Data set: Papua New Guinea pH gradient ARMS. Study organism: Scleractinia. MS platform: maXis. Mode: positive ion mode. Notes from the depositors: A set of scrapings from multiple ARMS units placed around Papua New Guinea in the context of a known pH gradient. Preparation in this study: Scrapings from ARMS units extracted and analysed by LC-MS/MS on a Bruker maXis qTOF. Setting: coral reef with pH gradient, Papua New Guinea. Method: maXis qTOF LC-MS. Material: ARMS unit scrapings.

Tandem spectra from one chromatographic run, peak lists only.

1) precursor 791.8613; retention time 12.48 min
ion at 158.987, 17
ion at 226.991, 100
ion at 244.961, 17
ion at 266.003, 15
ion at 275.122, 17
ion at 294.994, 18
ion at 336.970, 14
ion at 362.987, 15
ion at 364.994, 14
ion at 379.281, 20
ion at 399.307, 16
ion at 408.475, 14
ion at 430.996, 34
ion at 446.957, 15
ion at 447.971, 18
ion at 498.994, 28
ion at 583.988, 15
ion at 589.049, 16
ion at 606.022, 16
ion at 639.005, 20
ion at 651.976, 16
ion at 751.927, 16

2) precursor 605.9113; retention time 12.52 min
ion at 130.012, 30
ion at 158.994, 39
ion at 162.079, 16
ion at 174.967, 17
ion at 198.005, 16
ion at 200.988, 86
ion at 226.994, 84
ion at 228.006, 20
ion at 232.938, 19
ion at 235.258, 19
ion at 242.977, 17
ion at 266.012, 100
ion at 267.021, 25
ion at 298.958, 17
ion at 336.991, 32
ion at 361.238, 37
ion at 420.940, 19
ion at 430.996, 24
ion at 448.994, 16
ion at 556.947, 17
ion at 582.986, 16
ion at 603.514, 18

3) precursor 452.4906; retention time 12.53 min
ion at 130.008, 72
ion at 158.994, 100
ion at 160.996, 87
ion at 173.111, 87
ion at 179.021, 52
ion at 180.109, 69
ion at 181.016, 82
ion at 200.954, 71
ion at 200.994, 82
ion at 201.935, 52
ion at 206.008, 72
ion at 221.161, 93
ion at 228.278, 71
ion at 230.969, 54
ion at 241.113, 62
ion at 265.148, 59
ion at 310.311, 75
ion at 392.079, 36
ion at 407.351, 89

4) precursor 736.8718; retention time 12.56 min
ion at 200.989, 14
ion at 226.995, 78
ion at 227.997, 13
ion at 284.958, 16
ion at 294.995, 22
ion at 320.032, 16
ion at 362.991, 35
ion at 365.209, 14
ion at 367.216, 13
ion at 430.999, 100
ion at 447.992, 14
ion at 465.290, 13
ion at 470.018, 15
ion at 499.004, 56
ion at 500.022, 18
ion at 524.951, 17
ion at 567.004, 36
ion at 628.295, 19
ion at 635.005, 43
ion at 667.144, 13
ion at 702.998, 22
ion at 734.699, 17

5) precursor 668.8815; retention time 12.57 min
ion at 158.996, 14
ion at 200.988, 8
ion at 226.995, 100
ion at 227.994, 8
ion at 257.015, 5
ion at 277.223, 6
ion at 363.001, 35
ion at 430.996, 50
ion at 433.002, 5
ion at 442.947, 5
ion at 451.309, 7
ion at 463.964, 7
ion at 472.989, 10
ion at 499.001, 34
ion at 499.995, 6
ion at 501.005, 6
ion at 502.981, 7
ion at 508.419, 6
ion at 540.968, 5
ion at 566.992, 17
ion at 625.987, 6
ion at 634.991, 21

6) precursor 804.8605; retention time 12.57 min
ion at 158.994, 23
ion at 189.076, 8
ion at 226.997, 100
ion at 242.968, 8
ion at 295.000, 26
ion at 297.062, 7
ion at 353.221, 7
ion at 362.997, 25
ion at 430.989, 34
ion at 447.436, 9
ion at 461.352, 8
ion at 465.002, 8
ion at 491.058, 7
ion at 499.000, 17
ion at 567.010, 21
ion at 584.032, 7
ion at 600.945, 7
ion at 635.010, 9
ion at 636.005, 10
ion at 704.015, 12
ion at 771.017, 10
ion at 773.063, 7

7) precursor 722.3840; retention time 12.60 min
ion at 118.880, 15
ion at 158.993, 53
ion at 226.997, 100
ion at 242.979, 15
ion at 268.237, 16
ion at 362.996, 34
ion at 379.981, 21
ion at 402.021, 27
ion at 407.091, 17
ion at 420.979, 15
ion at 430.997, 31
ion at 447.986, 23
ion at 472.998, 18
ion at 517.042, 16
ion at 541.004, 24
ion at 567.001, 25
ion at 608.935, 15
ion at 608.999, 15
ion at 627.353, 17
ion at 674.010, 16
ion at 685.538, 16
ion at 720.876, 15

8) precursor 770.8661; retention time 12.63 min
ion at 158.996, 12
ion at 200.981, 2
ion at 226.994, 100
ion at 228.000, 2
ion at 228.995, 2
ion at 243.979, 2
ion at 266.011, 3
ion at 271.016, 2
ion at 294.994, 16
ion at 311.197, 2
ion at 362.994, 57
ion at 363.994, 4
ion at 364.998, 2
ion at 417.039, 2
ion at 429.896, 2
ion at 430.996, 37
ion at 432.989, 2
ion at 473.003, 2
ion at 498.997, 11
ion at 562.337, 3
ion at 566.994, 6
ion at 713.307, 3

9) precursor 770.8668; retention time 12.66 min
ion at 92.993, 3
ion at 158.991, 9
ion at 226.992, 100
ion at 227.995, 5
ion at 228.999, 3
ion at 230.000, 3
ion at 287.005, 3
ion at 294.993, 13
ion at 362.995, 68
ion at 363.999, 7
ion at 413.347, 3
ion at 430.995, 50
ion at 432.000, 4
ion at 432.997, 5
ion at 489.162, 3
ion at 498.998, 11
ion at 500.023, 3
ion at 566.994, 5
ion at 634.995, 5
ion at 703.004, 3
ion at 705.527, 3
ion at 725.127, 3

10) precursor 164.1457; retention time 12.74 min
ion at 103.077, 7
ion at 107.090, 7
ion at 108.079, 7
ion at 120.100, 23
ion at 121.103, 7
ion at 131.094, 9
ion at 132.106, 9
ion at 133.100, 7
ion at 134.119, 100
ion at 135.127, 81
ion at 136.129, 14
ion at 146.116, 8
ion at 147.114, 6
ion at 148.137, 22
ion at 149.027, 4
ion at 149.144, 24
ion at 150.921, 3
ion at 150.965, 4
ion at 162.161, 5

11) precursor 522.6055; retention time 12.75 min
ion at 130.009, 26
ion at 148.959, 19
ion at 158.991, 26
ion at 173.001, 22
ion at 177.987, 22
ion at 200.985, 75
ion at 216.966, 18
ion at 219.126, 25
ion at 226.988, 100
ion at 253.006, 23
ion at 311.246, 17
ion at 320.201, 16
ion at 325.325, 23
ion at 336.356, 17
ion at 406.293, 17
ion at 448.523, 20
ion at 489.405, 27
ion at 501.509, 18
ion at 515.837, 18
ion at 517.951, 15
ion at 520.631, 17
ion at 520.677, 26

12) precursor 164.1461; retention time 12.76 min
ion at 107.110, 14
ion at 118.084, 15
ion at 120.101, 36
ion at 121.109, 15
ion at 133.102, 13
ion at 134.117, 65
ion at 135.125, 100
ion at 136.131, 35
ion at 136.992, 6
ion at 146.111, 11
ion at 147.121, 14
ion at 148.137, 12
ion at 149.141, 23
ion at 150.149, 8

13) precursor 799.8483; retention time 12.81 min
ion at 158.998, 11
ion at 216.952, 16
ion at 226.988, 100
ion at 239.996, 11
ion at 242.969, 12
ion at 266.002, 12
ion at 294.986, 14
ion at 310.981, 13
ion at 362.986, 24
ion at 365.044, 13
ion at 409.180, 11
ion at 430.979, 49
ion at 472.972, 16
ion at 498.991, 12
ion at 529.273, 13
ion at 544.018, 12
ion at 559.997, 12
ion at 598.550, 15
ion at 606.018, 11
ion at 651.939, 15
ion at 692.948, 12
ion at 797.796, 14

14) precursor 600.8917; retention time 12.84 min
ion at 90.988, 4
ion at 123.956, 7
ion at 140.158, 4
ion at 158.989, 13
ion at 226.988, 100
ion at 227.986, 5
ion at 294.982, 9
ion at 296.997, 6
ion at 329.299, 5
ion at 336.984, 4
ion at 362.983, 40
ion at 363.986, 8
ion at 364.975, 4
ion at 366.415, 5
ion at 394.348, 5
ion at 396.969, 6
ion at 430.976, 31
ion at 431.045, 5
ion at 432.986, 6
ion at 498.983, 23
ion at 566.973, 7
ion at 598.379, 5

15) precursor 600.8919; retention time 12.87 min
ion at 158.990, 15
ion at 200.986, 6
ion at 226.989, 100
ion at 227.992, 5
ion at 239.732, 4
ion at 257.984, 5
ion at 271.025, 4
ion at 294.991, 14
ion at 295.990, 4
ion at 337.012, 6
ion at 362.984, 35
ion at 404.986, 5
ion at 430.985, 39
ion at 431.976, 4
ion at 498.984, 11
ion at 499.054, 5
ion at 532.302, 4
ion at 535.471, 4
ion at 552.460, 4
ion at 566.981, 15
ion at 567.969, 6
ion at 598.411, 5

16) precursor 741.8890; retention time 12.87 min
ion at 158.993, 26
ion at 200.986, 38
ion at 226.988, 100
ion at 227.054, 16
ion at 245.970, 15
ion at 266.006, 67
ion at 294.980, 17
ion at 299.035, 17
ion at 302.255, 17
ion at 334.002, 27
ion at 336.984, 59
ion at 353.142, 15
ion at 362.988, 40
ion at 381.360, 15
ion at 402.010, 26
ion at 404.980, 33
ion at 430.977, 40
ion at 446.958, 16
ion at 505.943, 14
ion at 560.942, 17
ion at 640.941, 15
ion at 739.666, 15

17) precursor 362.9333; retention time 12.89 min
ion at 90.995, 15
ion at 121.110, 6
ion at 158.996, 100
ion at 159.102, 3
ion at 162.091, 6
ion at 166.127, 5
ion at 226.993, 7
ion at 227.027, 7
ion at 227.072, 5
ion at 230.072, 5
ion at 230.101, 6
ion at 240.103, 7
ion at 251.161, 7

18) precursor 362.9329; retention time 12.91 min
ion at 90.995, 47
ion at 120.029, 14
ion at 149.151, 12
ion at 157.027, 11
ion at 158.999, 100
ion at 160.011, 12
ion at 161.801, 4
ion at 165.102, 14
ion at 227.002, 39
ion at 227.076, 8
ion at 228.009, 10
ion at 230.112, 18
ion at 232.109, 19
ion at 240.110, 11
ion at 241.107, 6
ion at 306.283, 9
ion at 361.402, 13

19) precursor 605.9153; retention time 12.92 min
ion at 130.017, 43
ion at 198.022, 17
ion at 200.994, 94
ion at 222.023, 19
ion at 227.002, 100
ion at 231.007, 21
ion at 236.224, 14
ion at 244.003, 16
ion at 253.191, 15
ion at 266.019, 64
ion at 269.000, 16
ion at 269.023, 20
ion at 295.012, 13
ion at 334.009, 15
ion at 337.003, 30
ion at 352.183, 14
ion at 363.004, 15
ion at 403.040, 15
ion at 454.269, 19
ion at 463.406, 14
ion at 497.341, 14
ion at 585.299, 19

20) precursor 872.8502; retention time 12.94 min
ion at 227.007, 100
ion at 295.010, 20
ion at 325.130, 14
ion at 363.015, 67
ion at 364.015, 14
ion at 381.392, 17
ion at 431.021, 53
ion at 499.025, 28
ion at 500.027, 17
ion at 567.043, 40
ion at 569.035, 19
ion at 587.383, 15
ion at 635.036, 25
ion at 636.034, 16
ion at 682.185, 14
ion at 703.038, 20
ion at 737.032, 15
ion at 771.050, 21
ion at 772.035, 16
ion at 773.045, 17
ion at 839.049, 30
ion at 840.071, 15

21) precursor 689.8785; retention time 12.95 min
ion at 106.979, 10
ion at 159.000, 12
ion at 200.997, 10
ion at 227.006, 100
ion at 266.034, 22
ion at 295.012, 17
ion at 352.999, 14
ion at 363.020, 40
ion at 420.986, 15
ion at 423.001, 10
ion at 431.023, 39
ion at 433.028, 10
ion at 470.039, 12
ion at 473.016, 15
ion at 473.031, 10
ion at 475.022, 10
ion at 499.016, 10
ion at 508.277, 10
ion at 541.035, 15
ion at 552.466, 11
ion at 611.038, 10
ion at 687.615, 10

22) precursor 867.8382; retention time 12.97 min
ion at 227.013, 100
ion at 229.019, 19
ion at 295.029, 22
ion at 363.035, 16
ion at 423.435, 15
ion at 431.028, 33
ion at 433.036, 13
ion at 474.385, 20
ion at 499.045, 14
ion at 541.051, 15
ion at 559.018, 19
ion at 599.026, 16
ion at 609.049, 13
ion at 618.696, 14
ion at 621.323, 14
ion at 631.715, 19
ion at 703.055, 19
ion at 716.043, 13
ion at 720.054, 15
ion at 729.088, 15
ion at 775.083, 13
ion at 829.075, 14

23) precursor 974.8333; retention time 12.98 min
ion at 115.089, 6
ion at 159.013, 19
ion at 227.021, 44
ion at 295.028, 15
ion at 307.150, 6
ion at 312.028, 6
ion at 363.036, 26
ion at 364.063, 8
ion at 373.083, 6
ion at 431.048, 100
ion at 432.053, 11
ion at 433.057, 8
ion at 499.055, 28
ion at 500.063, 9
ion at 567.065, 64
ion at 568.072, 12
ion at 570.549, 5
ion at 635.068, 32
ion at 703.085, 14
ion at 771.091, 12
ion at 807.077, 6
ion at 972.994, 5

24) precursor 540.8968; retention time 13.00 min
ion at 107.995, 12
ion at 135.048, 12
ion at 148.977, 13
ion at 159.016, 11
ion at 175.008, 13
ion at 175.994, 18
ion at 198.039, 13
ion at 201.014, 100
ion at 227.023, 72
ion at 229.022, 13
ion at 232.002, 15
ion at 244.019, 13
ion at 266.044, 13
ion at 267.042, 13
ion at 269.216, 10
ion at 299.013, 10
ion at 330.312, 13
ion at 337.035, 20
ion at 473.324, 12
ion at 483.468, 11
ion at 491.414, 10
ion at 525.476, 15

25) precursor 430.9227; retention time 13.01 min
ion at 91.007, 18
ion at 131.004, 3
ion at 135.091, 3
ion at 155.919, 2
ion at 159.018, 100
ion at 160.021, 6
ion at 161.205, 2
ion at 177.030, 3
ion at 180.199, 2
ion at 184.951, 3
ion at 227.027, 26
ion at 228.030, 3
ion at 229.035, 3
ion at 373.440, 3
ion at 416.460, 3
ion at 428.463, 4

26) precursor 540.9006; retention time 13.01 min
ion at 130.033, 14
ion at 133.034, 14
ion at 159.013, 52
ion at 175.000, 21
ion at 179.129, 12
ion at 201.019, 100
ion at 203.060, 13
ion at 208.045, 12
ion at 222.188, 18
ion at 227.034, 38
ion at 239.210, 14
ion at 266.051, 22
ion at 267.050, 15
ion at 269.038, 14
ion at 271.105, 18
ion at 285.224, 15
ion at 319.099, 14
ion at 369.312, 12
ion at 421.365, 15
ion at 448.031, 14
ion at 479.455, 13
ion at 507.971, 17

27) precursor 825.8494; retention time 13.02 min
ion at 159.013, 31
ion at 193.156, 20
ion at 201.017, 35
ion at 217.004, 16
ion at 227.028, 100
ion at 228.027, 19
ion at 229.034, 17
ion at 266.046, 19
ion at 269.061, 16
ion at 295.032, 18
ion at 350.392, 18
ion at 353.024, 16
ion at 363.051, 77
ion at 402.078, 23
ion at 421.031, 39
ion at 431.057, 31
ion at 470.081, 17
ion at 565.106, 17
ion at 635.094, 19
ion at 674.131, 18
ion at 703.113, 28
ion at 824.010, 17

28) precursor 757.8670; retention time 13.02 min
ion at 159.014, 53
ion at 217.006, 18
ion at 227.028, 100
ion at 229.026, 17
ion at 245.005, 17
ion at 295.045, 31
ion at 302.824, 18
ion at 363.049, 50
ion at 386.296, 17
ion at 421.019, 24
ion at 431.062, 38
ion at 432.064, 24
ion at 470.143, 18
ion at 487.060, 16
ion at 489.035, 32
ion at 495.726, 18
ion at 499.068, 19
ion at 500.088, 17
ion at 541.076, 18
ion at 679.148, 19
ion at 685.674, 18
ion at 703.107, 28

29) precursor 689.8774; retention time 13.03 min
ion at 159.026, 22
ion at 227.033, 100
ion at 228.036, 17
ion at 266.056, 33
ion at 295.273, 12
ion at 353.033, 15
ion at 363.063, 22
ion at 405.059, 18
ion at 419.096, 11
ion at 421.041, 25
ion at 421.091, 12
ion at 431.085, 16
ion at 433.095, 11
ion at 473.082, 15
ion at 499.083, 33
ion at 541.094, 27
ion at 567.097, 16
ion at 568.098, 12
ion at 606.178, 12
ion at 609.108, 19
ion at 635.116, 12
ion at 639.076, 12

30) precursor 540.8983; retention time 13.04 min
ion at 108.005, 13
ion at 159.018, 15
ion at 176.015, 13
ion at 198.050, 15
ion at 201.028, 100
ion at 201.065, 13
ion at 202.020, 13
ion at 227.035, 92
ion at 243.019, 11
ion at 258.212, 11
ion at 266.064, 25
ion at 271.070, 13
ion at 310.298, 12
ion at 337.058, 11
ion at 363.042, 12
ion at 369.296, 12
ion at 369.373, 18
ion at 421.434, 10
ion at 484.556, 11
ion at 485.534, 12
ion at 538.536, 13
ion at 538.790, 13

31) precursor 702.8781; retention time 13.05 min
ion at 159.027, 9
ion at 227.041, 100
ion at 228.048, 3
ion at 295.057, 13
ion at 363.068, 25
ion at 364.080, 4
ion at 431.085, 13
ion at 499.098, 3
ion at 567.113, 2

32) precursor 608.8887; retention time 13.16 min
ion at 107.009, 5
ion at 159.046, 10
ion at 201.055, 100
ion at 201.091, 5
ion at 203.058, 4
ion at 218.009, 4
ion at 227.066, 37
ion at 244.065, 6
ion at 269.084, 5
ion at 270.229, 4
ion at 311.081, 5
ion at 337.099, 17
ion at 340.114, 4
ion at 352.382, 5
ion at 363.109, 5
ion at 380.123, 5
ion at 399.034, 5
ion at 431.129, 13
ion at 432.136, 5
ion at 435.107, 4
ion at 441.847, 5
ion at 539.067, 5

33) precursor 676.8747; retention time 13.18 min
ion at 107.009, 9
ion at 159.049, 17
ion at 201.062, 17
ion at 227.075, 52
ion at 228.075, 10
ion at 243.056, 25
ion at 307.055, 10
ion at 311.092, 14
ion at 337.108, 100
ion at 363.125, 18
ion at 365.127, 8
ion at 402.152, 7
ion at 405.134, 52
ion at 406.139, 10
ion at 431.146, 26
ion at 432.184, 8
ion at 473.161, 29
ion at 475.153, 10
ion at 499.178, 10
ion at 541.175, 20
ion at 567.191, 8
ion at 635.234, 9

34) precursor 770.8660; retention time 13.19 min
ion at 159.009, 13
ion at 227.014, 100
ion at 228.019, 4
ion at 295.019, 11
ion at 296.025, 2
ion at 363.026, 59
ion at 363.100, 2
ion at 364.032, 3
ion at 365.027, 4
ion at 379.001, 2
ion at 431.036, 31
ion at 432.035, 6
ion at 433.040, 2
ion at 499.038, 8
ion at 567.046, 11
ion at 635.052, 3
ion at 703.058, 5

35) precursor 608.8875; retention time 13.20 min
ion at 108.972, 6
ion at 159.007, 13
ion at 174.992, 5
ion at 201.007, 100
ion at 202.012, 5
ion at 227.015, 46
ion at 242.994, 11
ion at 244.016, 7
ion at 273.032, 7
ion at 306.983, 4
ion at 311.001, 6
ion at 323.006, 5
ion at 332.178, 5
ion at 337.017, 25
ion at 338.021, 5
ion at 339.242, 5
ion at 363.020, 9
ion at 379.002, 8
ion at 379.255, 5
ion at 380.039, 6
ion at 405.043, 6
ion at 431.037, 6

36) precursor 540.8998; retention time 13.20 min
ion at 90.997, 8
ion at 92.975, 8
ion at 135.042, 7
ion at 159.007, 29
ion at 175.000, 8
ion at 198.027, 10
ion at 201.008, 100
ion at 205.015, 8
ion at 226.911, 12
ion at 227.015, 62
ion at 238.983, 9
ion at 240.157, 9
ion at 242.993, 11
ion at 244.990, 7
ion at 262.957, 8
ion at 378.383, 8
ion at 379.026, 7
ion at 392.317, 8
ion at 405.283, 8
ion at 406.277, 7
ion at 470.960, 8
ion at 475.468, 7

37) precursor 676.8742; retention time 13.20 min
ion at 159.005, 33
ion at 159.024, 12
ion at 201.008, 100
ion at 202.024, 10
ion at 227.013, 91
ion at 228.016, 11
ion at 266.028, 11
ion at 271.051, 10
ion at 295.021, 24
ion at 306.981, 10
ion at 308.988, 13
ion at 337.022, 37
ion at 363.031, 37
ion at 379.028, 11
ion at 405.033, 15
ion at 431.039, 27
ion at 493.032, 10
ion at 541.045, 11
ion at 545.015, 10
ion at 567.043, 10
ion at 584.045, 12
ion at 620.695, 12

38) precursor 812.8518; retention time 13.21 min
ion at 159.004, 55
ion at 227.014, 100
ion at 228.016, 17
ion at 242.993, 32
ion at 310.999, 16
ion at 363.029, 29
ion at 379.023, 16
ion at 405.021, 46
ion at 431.030, 81
ion at 440.978, 19
ion at 473.031, 51
ion at 499.044, 56
ion at 501.010, 22
ion at 541.046, 31
ion at 543.014, 20
ion at 543.047, 18
ion at 567.054, 16
ion at 583.029, 16
ion at 585.114, 17
ion at 609.044, 20
ion at 610.059, 28
ion at 785.037, 17

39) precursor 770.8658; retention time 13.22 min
ion at 104.990, 3
ion at 158.965, 13
ion at 226.951, 100
ion at 227.950, 6
ion at 228.956, 9
ion at 242.925, 3
ion at 288.927, 10
ion at 294.940, 12
ion at 360.904, 4
ion at 362.927, 40
ion at 363.927, 4
ion at 424.896, 5
ion at 430.914, 42
ion at 433.928, 3
ion at 493.906, 3
ion at 498.910, 9
ion at 560.892, 5
ion at 564.894, 4
ion at 566.907, 9
ion at 632.888, 3
ion at 634.875, 4
ion at 770.855, 5

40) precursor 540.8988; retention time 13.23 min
ion at 158.964, 12
ion at 175.956, 8
ion at 200.952, 100
ion at 202.964, 8
ion at 220.938, 9
ion at 226.953, 34
ion at 242.928, 7
ion at 246.943, 12
ion at 266.954, 7
ion at 272.932, 8
ion at 288.922, 12
ion at 289.941, 7
ion at 299.962, 7
ion at 300.907, 8
ion at 306.896, 11
ion at 309.915, 9
ion at 334.882, 7
ion at 378.908, 7
ion at 382.924, 10
ion at 396.970, 7
ion at 407.041, 8
ion at 538.789, 10

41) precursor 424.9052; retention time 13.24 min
ion at 90.974, 17
ion at 140.918, 10
ion at 154.051, 7
ion at 158.978, 10
ion at 174.933, 8
ion at 188.916, 8
ion at 200.947, 7
ion at 206.892, 7
ion at 211.014, 9
ion at 214.918, 29
ion at 220.931, 100
ion at 222.948, 7
ion at 232.932, 6
ion at 250.829, 10
ion at 250.952, 7
ion at 267.119, 9
ion at 278.891, 8
ion at 282.913, 15
ion at 288.927, 12
ion at 301.905, 11
ion at 315.125, 7
ion at 322.863, 8

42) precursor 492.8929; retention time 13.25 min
ion at 90.970, 6
ion at 106.946, 6
ion at 158.963, 14
ion at 188.921, 5
ion at 197.228, 7
ion at 216.950, 6
ion at 220.933, 100
ion at 221.944, 10
ion at 222.933, 5
ion at 223.921, 5
ion at 226.952, 22
ion at 226.978, 11
ion at 239.958, 5
ion at 288.921, 47
ion at 289.925, 5
ion at 298.876, 5
ion at 350.889, 6
ion at 350.897, 5
ion at 373.176, 7
ion at 418.865, 7
ion at 483.862, 6
ion at 491.322, 7

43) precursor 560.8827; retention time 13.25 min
ion at 90.976, 10
ion at 158.967, 14
ion at 159.971, 7
ion at 162.141, 6
ion at 200.950, 11
ion at 220.934, 73
ion at 221.935, 7
ion at 226.954, 12
ion at 227.946, 9
ion at 279.979, 6
ion at 286.898, 6
ion at 288.921, 100
ion at 288.988, 8
ion at 289.934, 6
ion at 290.937, 6
ion at 350.881, 9
ion at 350.892, 6
ion at 351.908, 7
ion at 418.885, 8
ion at 486.868, 7
ion at 524.826, 7
ion at 528.828, 6

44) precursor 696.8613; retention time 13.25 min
ion at 106.946, 13
ion at 158.963, 27
ion at 185.979, 10
ion at 220.933, 15
ion at 226.951, 42
ion at 227.956, 10
ion at 242.930, 12
ion at 288.923, 100
ion at 289.925, 10
ion at 291.769, 10
ion at 294.919, 13
ion at 330.908, 11
ion at 354.890, 10
ion at 356.913, 41
ion at 366.863, 12
ion at 394.909, 9
ion at 415.901, 13
ion at 422.875, 12
ion at 424.894, 31
ion at 467.903, 10
ion at 480.864, 10
ion at 618.810, 10

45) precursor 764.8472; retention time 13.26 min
ion at 158.964, 15
ion at 174.943, 15
ion at 220.938, 29
ion at 226.952, 51
ion at 227.956, 11
ion at 242.927, 28
ion at 285.225, 15
ion at 288.923, 100
ion at 350.887, 14
ion at 354.893, 15
ion at 356.905, 36
ion at 422.879, 12
ion at 424.898, 67
ion at 425.903, 14
ion at 426.902, 12
ion at 430.916, 21
ion at 494.909, 13
ion at 544.795, 12
ion at 544.828, 12
ion at 570.825, 11
ion at 642.853, 12
ion at 752.822, 12

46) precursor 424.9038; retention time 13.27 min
ion at 90.979, 10
ion at 129.904, 9
ion at 152.948, 14
ion at 158.962, 12
ion at 187.217, 9
ion at 188.920, 14
ion at 214.912, 30
ion at 220.932, 100
ion at 224.924, 11
ion at 232.918, 12
ion at 247.920, 14
ion at 250.941, 9
ion at 254.980, 9
ion at 262.912, 11
ion at 268.945, 9
ion at 272.903, 10
ion at 286.856, 9
ion at 288.916, 21
ion at 322.922, 10
ion at 372.835, 11
ion at 381.069, 11
ion at 388.843, 10

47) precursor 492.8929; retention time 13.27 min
ion at 106.954, 14
ion at 158.964, 21
ion at 196.978, 11
ion at 201.967, 15
ion at 214.925, 10
ion at 220.933, 100
ion at 221.941, 13
ion at 224.939, 10
ion at 230.900, 13
ion at 262.919, 12
ion at 282.892, 13
ion at 283.917, 10
ion at 288.919, 73
ion at 290.912, 10
ion at 296.817, 12
ion at 298.881, 12
ion at 318.863, 15
ion at 350.898, 14
ion at 359.872, 12
ion at 416.841, 10
ion at 460.204, 17
ion at 462.851, 11

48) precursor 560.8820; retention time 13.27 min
ion at 152.960, 14
ion at 158.958, 20
ion at 220.930, 74
ion at 221.936, 10
ion at 226.950, 15
ion at 246.945, 10
ion at 283.890, 9
ion at 284.937, 10
ion at 286.909, 9
ion at 288.919, 100
ion at 289.912, 10
ion at 318.877, 10
ion at 336.918, 10
ion at 350.894, 9
ion at 356.892, 9
ion at 404.863, 9
ion at 439.017, 10
ion at 454.849, 10
ion at 466.884, 9
ion at 472.846, 10
ion at 480.847, 9
ion at 492.831, 9

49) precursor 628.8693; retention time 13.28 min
ion at 158.962, 17
ion at 200.948, 12
ion at 220.933, 22
ion at 221.931, 9
ion at 226.954, 24
ion at 288.921, 100
ion at 293.040, 10
ion at 301.201, 13
ion at 312.919, 10
ion at 354.870, 10
ion at 356.905, 16
ion at 364.922, 10
ion at 376.896, 9
ion at 376.950, 14
ion at 398.879, 19
ion at 422.864, 14
ion at 424.896, 10
ion at 430.881, 11
ion at 487.890, 11
ion at 498.822, 11
ion at 552.844, 11
ion at 614.788, 10

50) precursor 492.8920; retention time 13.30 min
ion at 90.976, 24
ion at 167.810, 13
ion at 194.932, 14
ion at 220.936, 100
ion at 226.957, 18
ion at 232.923, 18
ion at 238.942, 16
ion at 241.895, 17
ion at 250.946, 17
ion at 272.944, 14
ion at 282.905, 27
ion at 288.921, 50
ion at 289.927, 19
ion at 318.789, 14
ion at 318.877, 36
ion at 331.152, 21
ion at 350.904, 13
ion at 374.242, 15
ion at 422.830, 18
ion at 426.041, 19
ion at 426.180, 15
ion at 442.853, 15

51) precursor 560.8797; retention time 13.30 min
ion at 124.112, 20
ion at 129.987, 17
ion at 134.999, 22
ion at 214.915, 18
ion at 220.931, 73
ion at 221.937, 21
ion at 224.928, 22
ion at 226.948, 14
ion at 263.912, 16
ion at 288.923, 100
ion at 319.876, 19
ion at 336.884, 23
ion at 354.890, 14
ion at 362.875, 18
ion at 365.838, 22
ion at 396.834, 17
ion at 412.928, 15
ion at 420.860, 17
ion at 428.863, 15
ion at 449.849, 16
ion at 481.855, 15
ion at 498.857, 16
